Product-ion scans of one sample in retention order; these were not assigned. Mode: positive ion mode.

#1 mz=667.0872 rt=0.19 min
MZ int
622.0296 1000
623.0276 172
540.0020 150
456.9926 44
495.0025 43
622.1555 43
624.0312 42
245.9387 41

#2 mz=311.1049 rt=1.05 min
MZ int
311.1045 1000
302.1001 880
284.0901 201
303.1039 115
178.0605 41

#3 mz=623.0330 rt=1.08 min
MZ int
623.0320 1000
540.0056 880
477.9900 384
558.0162 289
475.9932 198
393.9693 190
455.9870 150
413.9773 132
541.0091 113
415.9707 113
331.9545 103
351.9582 80
289.9433 79
269.9384 62
353.9537 50
457.9817 45
478.9837 41
287.9478 36
391.9752 36
329.9575 36

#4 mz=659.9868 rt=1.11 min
MZ int
324.0816 1000
342.0907 872
283.0444 309
364.0721 245
343.0934 120
325.0797 114
500.0432 100
284.0417 60
346.0609 56
306.0676 53
158.9624 49

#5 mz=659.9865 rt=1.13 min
MZ int
342.0904 1000
324.0796 888
283.0432 383
325.0824 127
343.0954 98
250.0773 77
306.0638 59
276.0584 56

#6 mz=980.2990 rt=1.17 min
MZ int
320.1090 1000
342.0895 849
324.0815 238
321.1131 153
343.0960 128
661.1940 63
364.0703 48

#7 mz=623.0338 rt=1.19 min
MZ int
623.0322 1000
320.1085 989
540.0079 926
558.0186 321
477.9888 307
475.9937 211
302.0961 210
455.9874 192
393.9700 182
413.9747 148
321.1112 145
415.9719 119
541.0120 107
331.9519 96
289.9424 66
351.9564 63
311.9462 56
457.9853 48
414.9651 47
269.9341 44
333.9502 43
329.9591 42
373.9639 42

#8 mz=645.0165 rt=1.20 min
MZ int
320.1075 1000
324.0762 921
321.1068 677
322.1131 672
323.1196 574
342.0793 335
645.0139 281
283.0423 249
325.0653 195
320.1459 163
228.7365 145
184.0409 139
624.0028 119
542.7286 118
306.0552 103
276.0494 102
340.9418 100
582.1775 98

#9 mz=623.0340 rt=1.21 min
MZ int
623.0323 1000
540.0063 877
477.9891 315
320.1101 314
558.0154 289
475.9922 195
393.9679 186
455.9857 169
413.9760 152
415.9720 122
351.9594 108
541.0092 87
331.9562 86
302.0989 85
457.9797 69
289.9428 65
125.9924 63
353.9558 60
329.9553 53
373.9614 52
274.9345 45
204.9762 45
321.1131 42
411.9817 40
309.9495 39
287.9451 39
291.9422 38
559.0206 37

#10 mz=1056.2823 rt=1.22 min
MZ int
320.1074 1000
737.1749 145
321.1098 131
738.1876 59

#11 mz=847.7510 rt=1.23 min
MZ int
320.1085 1000
321.1089 276
737.1949 120
738.1945 51
322.1109 49
812.0753 48
519.2756 42
809.0283 41

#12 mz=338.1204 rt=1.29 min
MZ int
338.1196 1000
256.0913 339
292.1110 252
178.0619 146
274.1010 133
138.0666 119
196.0673 109
246.1085 97
162.0675 95
302.0913 90
320.1132 86
227.1086 79
228.1020 79
214.0791 79
272.0885 79
143.0672 72
161.0609 71
227.0903 69
191.0643 64
209.0809 64
262.1046 60
244.0951 56
100.0423 50
194.0408 49
155.0647 49
169.0480 48
262.9185 47
124.0400 46

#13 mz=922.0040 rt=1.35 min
MZ int
922.0112 1000
320.1111 225
302.1082 129
682.0370 65
602.3386 62
680.8889 59
575.9913 58
244.8990 56
767.9604 56
711.8257 53
907.9472 53
612.0372 52
624.9799 50
241.0310 49
285.0667 49

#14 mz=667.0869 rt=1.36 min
MZ int
622.0241 1000
623.0355 189
320.1095 102
624.0362 53
404.9280 48

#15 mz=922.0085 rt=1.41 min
MZ int
303.0831 1000
260.0779 882
922.0052 771
214.0681 236
320.1126 147
304.0959 116
622.0312 115
302.0929 98
259.0250 83
166.0499 76
194.0392 75
678.8251 65
274.0937 61
677.9831 60
916.9136 60
179.0348 54
488.9849 54
261.0757 54
321.9318 51
666.4916 51
256.0408 49
580.9562 49
688.0933 49

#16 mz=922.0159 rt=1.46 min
MZ int
303.0838 1000
260.0755 871
922.0135 729
214.0668 165
320.1082 157
304.0847 144
261.0882 97
164.0333 82
163.0453 77
195.0449 74
184.0586 73
139.0400 71
255.0588 67
256.0427 62
538.8259 62
179.0287 61
608.5477 59
227.0678 53
565.9714 52
622.0168 50

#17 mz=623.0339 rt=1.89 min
MZ int
623.0320 1000
540.0056 946
477.9901 376
558.0173 330
393.9713 229
475.9936 213
455.9885 190
413.9760 154
415.9712 135
331.9539 117
541.0087 97
351.9616 83
289.9436 66
478.9909 47
395.9673 46
287.9484 44
353.9567 44
457.9818 44
352.9462 44
290.9294 43
559.0182 41
333.9487 39
269.9379 39

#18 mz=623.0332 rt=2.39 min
MZ int
623.0316 1000
540.0056 948
477.9904 378
558.0176 318
393.9708 225
475.9938 218
455.9865 191
413.9762 152
331.9522 134
415.9733 129
541.0081 114
351.9592 95
289.9431 78
457.9854 63
291.9377 50
559.0215 49
333.9481 46
287.9463 46
269.9385 45
353.9561 44
478.9909 44
290.9268 40

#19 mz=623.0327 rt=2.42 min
MZ int
623.0331 1000
540.0059 923
477.9890 335
558.0173 331
393.9703 256
475.9936 224
455.9872 199
415.9718 139
413.9760 135
331.9535 129
541.0081 103
351.9613 98
289.9429 64
457.9821 51
373.9628 50
290.9298 49
353.9554 47
291.9401 45
274.9311 44
478.9901 42
269.9365 40
333.9509 39
395.9680 38
559.0209 38
125.9918 38
287.9481 37

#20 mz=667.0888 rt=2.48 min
MZ int
622.0317 1000
623.0230 168
539.9957 138
152.0590 81
332.9730 67
345.0119 66
352.0243 60
511.7740 59
622.1516 59
477.9795 58
415.9791 55
494.0082 48
596.7109 45
523.7695 43

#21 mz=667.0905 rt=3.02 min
MZ int
622.0317 1000
623.0339 205
152.0560 118
540.0412 54
468.7457 51
164.9183 50
557.7028 48
285.0012 47
257.1027 45
278.8584 43
227.0659 43

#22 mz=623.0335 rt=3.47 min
MZ int
623.0316 1000
540.0059 947
477.9879 364
558.0161 330
393.9701 223
475.9935 208
455.9879 186
413.9774 139
415.9732 124
331.9543 100
541.0073 100
351.9599 89
457.9842 75
269.9373 57
290.9268 53
289.9422 48
559.0138 44
287.9472 44
349.9645 42
478.9866 39

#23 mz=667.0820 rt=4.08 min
MZ int
622.0319 1000
623.0281 255
540.0070 137
191.9493 66
469.8229 57
489.7221 50
152.0512 50
157.0493 48
314.8654 47
455.9957 46

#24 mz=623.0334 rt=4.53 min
MZ int
623.0320 1000
540.0060 952
477.9892 353
558.0170 337
475.9936 239
393.9708 239
455.9875 212
415.9734 132
413.9764 129
541.0076 126
331.9536 107
351.9601 94
289.9440 68
457.9836 59
269.9362 57
353.9546 51
478.9900 50
329.9581 49
291.9376 48
290.9280 46
395.9671 45
373.9656 44
333.9503 38

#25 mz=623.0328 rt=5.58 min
MZ int
623.0318 1000
540.0057 930
477.9896 386
558.0172 298
393.9704 198
475.9922 186
455.9870 181
413.9777 132
415.9740 130
331.9527 123
541.0114 120
351.9602 83
457.9849 64
289.9442 62
478.9872 49
333.9461 47
287.9471 40
559.0192 39
309.9539 38
269.9379 38

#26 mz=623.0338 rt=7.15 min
MZ int
623.0322 1000
540.0057 921
477.9901 338
558.0167 321
475.9939 219
393.9700 210
455.9867 202
415.9755 166
413.9762 136
331.9520 114
541.0090 110
351.9605 95
289.9424 66
457.9816 65
478.9839 50
329.9589 48
290.9254 47
353.9565 41
559.0179 41
311.9483 40
287.9473 38
373.9692 38
245.9361 37

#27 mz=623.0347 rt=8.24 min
MZ int
623.0326 1000
540.0064 925
477.9890 375
558.0169 343
393.9716 225
475.9931 204
455.9889 193
413.9758 137
415.9714 126
331.9533 117
541.0102 101
351.9593 85
457.9816 81
289.9440 74
559.0211 55
478.9887 54
353.9553 50
269.9371 49
290.9253 48
333.9490 46
349.9627 42
287.9477 40
291.9393 40
352.9474 39
391.9769 39
411.9842 39
329.9576 37

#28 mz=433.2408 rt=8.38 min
MZ int
387.1948 1000
388.1776 803
222.1468 476
433.2392 365
103.1225 259
249.1595 225
389.1828 159
221.1669 117
267.1788 98
194.0665 96
164.1046 93
183.0948 83
223.1469 81
212.0807 78
250.1592 76
299.8698 75
268.1595 72
215.0764 71
293.1436 69
165.0920 68
117.0114 64
119.0813 63
267.2040 63
166.0938 62
193.1394 62
252.2151 60
389.1519 60
152.0551 60

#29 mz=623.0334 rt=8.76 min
MZ int
623.0317 1000
540.0058 995
477.9891 358
558.0149 319
393.9711 251
475.9943 222
455.9878 203
413.9763 185
415.9725 154
541.0075 125
331.9529 118
351.9601 83
289.9424 68
457.9839 63
373.9650 56
290.9258 51
478.9855 49
395.9677 47
269.9381 46
291.9390 46
287.9478 44
391.9743 43
309.9500 41

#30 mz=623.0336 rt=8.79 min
MZ int
623.0306 1000
540.0060 979
477.9883 389
558.0163 344
393.9691 243
475.9939 223
455.9874 194
413.9760 144
331.9545 133
415.9740 122
541.0076 114
351.9587 106
289.9417 87
353.9557 75
457.9842 66
329.9583 56
395.9667 51
269.9373 49
478.9844 48
411.9799 47
291.9384 47
559.0215 41
125.9911 40

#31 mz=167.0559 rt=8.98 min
MZ int
151.0238 1000
133.0079 643
152.0242 316
145.0790 301
120.0786 297
157.0025 288
134.0131 272

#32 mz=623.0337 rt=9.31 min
MZ int
540.0056 1000
623.0322 943
477.9885 406
558.0173 299
393.9723 248
455.9881 213
475.9926 189
413.9779 138
415.9729 115
331.9530 111
541.0114 99
351.9594 86
395.9648 64
289.9453 64
269.9375 61
457.9852 58
559.0153 52
287.9485 47
353.9571 47
478.9837 44
333.9521 43
373.9670 43
290.9267 41

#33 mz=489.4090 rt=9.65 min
MZ int
444.3503 1000
489.4049 407
445.3574 175
446.3524 122
249.1415 69
442.2173 64
267.0945 64
343.7287 58
268.9950 58
271.0981 56
358.3464 55
204.1051 53
156.9905 50
179.0634 50
284.9907 48
487.2218 47
441.1830 47
405.9367 45
189.0137 44
269.0361 43
446.2365 42
257.0792 42
446.4076 42
314.2787 41

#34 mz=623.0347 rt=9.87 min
MZ int
623.0322 1000
540.0057 758
477.9906 338
558.0137 283
475.9964 210
393.9702 174
455.9890 139
413.9764 128
541.0059 112
415.9723 104
331.9535 82
289.9437 64
351.9612 63
457.9828 57
478.9856 55
329.9610 49
333.9489 45
411.9834 45
309.9501 42
559.0167 42
373.9616 41
290.9238 41
353.9559 41
395.9668 38
269.9341 36

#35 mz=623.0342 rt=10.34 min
MZ int
623.0324 1000
540.0068 888
477.9894 362
558.0168 297
475.9926 210
393.9713 210
455.9882 184
413.9772 132
331.9547 123
415.9727 105
289.9433 87
541.0062 81
351.9590 74
373.9665 58
457.9830 58
290.9288 52
329.9569 49
291.9367 48
333.9492 47
559.0142 43
395.9655 43
353.9569 42
287.9460 40
493.9997 38
125.9901 38
352.9436 36

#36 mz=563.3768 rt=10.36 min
MZ int
563.3783 1000
250.1789 150
117.0952 92
520.2701 87
334.1947 63
273.1220 61
168.9653 59
198.8176 58
96.0810 56
293.2100 56
201.0335 55
241.1022 55
190.9705 53
232.9589 53
106.0757 51
136.0483 51
361.0266 51
291.1814 50
228.9949 49
239.1361 49
335.1722 46
323.2452 45
155.1059 44
335.2150 43
517.2336 43
546.2649 41
467.2335 40

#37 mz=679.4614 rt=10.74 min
MZ int
679.4546 1000
677.4495 76
167.0667 70
171.0709 66
622.0342 58
123.1162 55
319.1526 52
323.0238 50
591.2590 50
254.9526 48
210.1206 47
188.1017 46
249.1214 46
363.1707 46
396.1733 46
376.0328 46
546.1437 46
104.9932 45
115.0750 45
335.2085 44
364.1752 44
369.2537 44
235.1651 43
275.0492 43
333.1636 43
350.0881 43
511.2574 43
173.0885 41

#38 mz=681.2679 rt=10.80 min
MZ int
681.2734 1000
591.2885 226
679.4299 151
679.4760 132
635.2742 85
545.2952 66
435.0099 59
337.2339 55
592.2657 55
678.4537 51
385.2414 50
327.1024 48
207.0927 47
246.0765 46
307.2100 45
348.2365 44
97.0622 43
677.4489 42
122.0727 40
625.0488 39
345.2364 39
221.1152 38
636.3079 38
339.2422 38
185.0393 37
141.1043 36
335.0126 36
679.3074 36

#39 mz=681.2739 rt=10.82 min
MZ int
681.2800 1000
591.2718 203
679.4687 114
338.2448 88
590.2530 70
337.2382 68
351.1776 54
635.2767 54
365.2007 52
347.2286 50
577.3732 50
636.2657 50
546.2759 49
264.1338 48
365.1372 48
490.3058 48
417.1392 47
152.0445 47
389.0113 45
162.0571 44
532.2925 44
209.1247 43
275.1479 43
288.1393 42
375.2267 42
421.0896 42
158.9533 40
633.4590 40

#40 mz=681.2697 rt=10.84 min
MZ int
681.2751 1000
679.4581 246
592.2775 246
591.2783 191
678.4437 164
635.2651 117
151.0714 113
367.1539 104
369.2387 100
351.2170 95
371.1673 93
260.1356 92
235.1246 87
193.1058 86
348.9820 85
265.1453 84
380.2838 83
319.1848 82
355.1228 80
96.0476 76
477.2000 76
337.0888 75
214.9743 74
477.1697 74
555.2357 74
235.0989 72
664.2065 72
217.0735 71

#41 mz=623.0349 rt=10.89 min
MZ int
540.0054 1000
623.0315 996
477.9881 412
558.0174 339
475.9933 236
393.9680 196
415.9717 185
455.9868 164
331.9510 160
413.9766 157
351.9563 106
541.0101 103
457.9828 81
289.9440 75
269.9380 70
373.9644 65
309.9525 53
478.9853 51
291.9424 51
274.9302 48
559.0229 48
247.9335 45
476.9899 44
287.9465 43
353.9529 40

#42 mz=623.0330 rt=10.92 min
MZ int
540.0063 1000
623.0315 945
477.9896 402
558.0138 297
393.9710 267
475.9919 265
455.9854 248
415.9709 190
413.9779 169
541.0096 115
351.9607 87
331.9552 86
457.9855 75
287.9455 71
290.9259 69
291.9368 64
373.9674 57
353.9532 56
329.9595 54
478.9841 53
391.9771 52
269.9352 51
245.9390 48
395.9706 47
559.0175 47
289.9435 43
309.9505 40

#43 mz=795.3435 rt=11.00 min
MZ int
795.3400 1000
705.3456 136
195.1125 60
173.0180 57
195.0256 51
356.1095 51
447.0179 51
137.0935 50
397.1827 50
276.1588 50
467.3610 49
579.2841 46
297.1176 45
604.4533 45
749.4023 45
467.1745 44
460.9518 43
279.1948 43
776.3444 43
261.1371 42
660.3562 42
495.4100 40
279.1180 40
367.2593 40
437.2336 39
657.3293 39
706.3732 39
336.2283 38

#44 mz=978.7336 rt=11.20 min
MZ int
132.0658 1000
230.0332 153
96.0434 103
133.0723 74
459.2589 63
207.0341 63
125.0621 60
137.0553 57
235.8450 55
573.2715 54
723.1459 54
574.3937 50
555.1160 49
720.2031 49
342.0811 49
197.1275 48
97.0468 47
231.0995 47
781.1904 46
391.1299 46
553.2415 46
645.2240 45
700.2521 45
319.2312 44
597.2930 44
619.3555 42
329.1644 41
625.2419 41

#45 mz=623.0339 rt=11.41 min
MZ int
623.0339 1000
540.0054 900
477.9893 354
558.0147 297
475.9938 244
393.9675 198
455.9890 151
415.9741 140
413.9758 139
331.9528 113
541.0066 93
351.9575 87
457.9859 73
329.9601 60
395.9625 57
478.9818 50
353.9521 48
290.9284 47
289.9440 45
291.9354 44
269.9373 41
311.9456 39
245.9348 38
391.9756 38

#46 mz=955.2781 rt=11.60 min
MZ int
554.0044 1000
955.2812 322
555.0054 138
686.0806 112
103.0730 102
149.1358 81
123.0368 79
556.0007 77
642.0732 75
939.2352 72
133.0821 71
611.4105 68
709.5197 68
355.2570 61
103.0954 60
307.0330 60
391.2102 60
153.0886 59
462.0251 58
560.5271 57
177.0932 55
445.0838 53
512.1301 53
577.5123 52
895.7326 52
950.4504 52
275.1748 51
287.1552 51

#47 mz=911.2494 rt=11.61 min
MZ int
554.0093 1000
911.2518 293
555.0096 155
556.0177 104
132.0684 67
686.0831 65
147.0970 59
642.0681 50

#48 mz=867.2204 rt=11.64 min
MZ int
554.0064 1000
867.2167 190
103.0760 169
147.1009 149
555.0102 103
642.0647 61
556.0135 55
563.5060 42
422.2501 41

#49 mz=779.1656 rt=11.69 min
MZ int
554.0060 1000
555.0190 116
299.0644 65
373.0934 60
777.5458 55
303.0298 53
556.0298 53
355.0615 52
103.0753 51
147.1012 49
356.0681 49
686.0922 48
117.0951 44
285.0056 42
762.1672 42
480.2543 41
123.0908 41

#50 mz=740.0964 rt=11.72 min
MZ int
740.0930 1000
242.1331 203
125.0581 133
185.0809 118
243.1443 105
737.5146 97
219.1030 68
293.1339 56
202.0627 55
250.9936 55
737.3226 53
243.0942 51
399.2602 51
355.0645 49
141.0533 48
301.0997 48
112.0488 48
440.2374 47
591.2280 47
111.0812 46
361.0753 46
231.0914 46
682.2858 45
215.1443 45
736.1555 45
159.0950 44
169.0804 44
203.1276 44

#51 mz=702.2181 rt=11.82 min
MZ int
355.0711 1000
299.0615 391
223.0613 376
359.0292 345
356.0666 288
429.0864 278
285.0091 189
300.0597 179
357.0711 175
225.0456 161
371.1053 152
373.0819 134
167.0568 123
361.0221 117
360.0323 114
281.0510 108
286.0096 108
372.1006 97
342.9985 83
344.0039 81
431.0883 79
303.0247 78
430.0840 75
445.1121 67
563.5026 63
341.0221 58
358.0666 55
446.1241 51

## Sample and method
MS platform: maXis
Sample: material: tetrodotoxin; run type: standard
Title: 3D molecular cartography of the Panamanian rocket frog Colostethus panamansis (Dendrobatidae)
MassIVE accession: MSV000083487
